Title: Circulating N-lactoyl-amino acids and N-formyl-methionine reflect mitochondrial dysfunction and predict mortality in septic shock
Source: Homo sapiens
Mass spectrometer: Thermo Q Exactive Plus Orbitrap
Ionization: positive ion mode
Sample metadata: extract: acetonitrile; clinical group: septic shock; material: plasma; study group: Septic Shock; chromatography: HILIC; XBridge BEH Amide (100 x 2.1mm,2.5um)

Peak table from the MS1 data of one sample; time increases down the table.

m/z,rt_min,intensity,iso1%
130.086,1.44,4.5e5,-
128.071,1.44,4.0e5,-
205.086,1.44,3.3e5,-
149.060,1.44,3.0e5,-
341.160,1.46,1.2e6,-
108.044,1.46,1.1e6,-
199.062,1.46,9.6e5,-
151.099,1.46,9.5e5,-
80.049,1.46,9.2e5,-
189.091,1.46,8.9e5,-
338.359,1.46,8.5e5,-
84.536,1.46,8.1e5,-
142.123,1.46,4.9e5,-
296.139,1.46,4.7e5,-
136.076,1.46,4.0e5,-
75.031,1.46,3.5e5,-
252.029,1.46,2.9e5,-
391.285,1.46,2.1e5,-
128.107,1.46,1.8e5,-
850.668,1.48,1.1e6,52
326.218,1.48,1.1e6,-
414.270,1.48,1.0e6,-
780.590,1.48,9.4e5,39
88.399,1.48,9.1e5,-
816.590,1.48,9.1e5,-
149.117,1.48,9.0e5,-
295.086,1.48,8.6e5,-
876.683,1.48,8.0e5,53
280.100,1.48,7.7e5,-
846.637,1.48,7.3e5,-
858.600,1.48,6.8e5,-
85.173,1.48,6.7e5,-
874.666,1.48,6.0e5,-
872.652,1.48,5.7e5,-
860.615,1.48,4.4e5,-
878.698,1.48,4.2e5,-
92.507,1.48,3.2e5,-
227.164,1.48,2.7e5,-
863.635,1.48,2.0e5,-
89.952,1.50,1.3e6,-
87.398,1.50,1.2e6,-
363.216,1.50,1.1e6,-
84.394,1.50,1.1e6,-
458.296,1.50,7.4e5,-
85.397,1.50,6.2e5,-
84.282,1.50,5.7e5,-
98.984,1.50,5.7e5,-
776.558,1.50,4.0e5,-
824.613,1.50,1.8e5,-
122.096,1.50,1.1e5,-
87.510,1.52,1.1e6,-
754.538,1.52,9.6e5,57
750.543,1.52,8.1e5,41
748.527,1.52,7.1e5,-
502.322,1.52,4.6e5,-
461.196,1.52,4.5e5,-
752.557,1.52,3.9e5,-
778.537,1.52,3.6e5,-
86.726,1.52,3.4e5,-
85.508,1.52,3.1e5,-
195.639,1.52,3.0e5,-
90.289,1.52,2.9e5,-
778.574,1.52,2.9e5,-
546.348,1.52,2.6e5,-
87.621,1.52,2.0e5,-
754.571,1.52,1.7e5,-
173.069,1.54,1.2e6,-
294.116,1.54,9.7e5,-
764.523,1.54,6.1e5,-
84.060,1.54,6.0e5,-
766.538,1.54,5.8e5,44
770.566,1.54,4.6e5,-
184.068,1.54,3.9e5,-
716.559,1.54,3.6e5,-
792.552,1.54,3.4e5,57
82.052,1.54,2.5e5,-
768.553,1.56,1.1e6,47
305.161,1.56,1.1e6,-
774.599,1.56,8.7e5,52
351.137,1.56,7.5e5,-
98.984,1.56,6.8e5,-
341.127,1.56,6.1e5,-
740.523,1.56,5.6e5,36
354.123,1.56,5.3e5,-
84.731,1.56,4.5e5,-
135.102,1.56,4.3e5,-
742.537,1.56,4.1e5,-
189.639,1.56,4.0e5,-
610.431,1.56,3.5e5,-
414.300,1.56,3.1e5,-
86.096,1.56,2.9e5,-
211.144,1.56,2.5e5,-
129.049,1.56,1.8e5,-
189.890,1.56,1.5e5,-
746.568,1.58,1.2e6,50
354.146,1.58,1.1e6,-
491.207,1.58,1.0e6,-
318.052,1.58,9.9e5,-
772.548,1.58,9.5e5,49
718.574,1.58,8.5e5,51
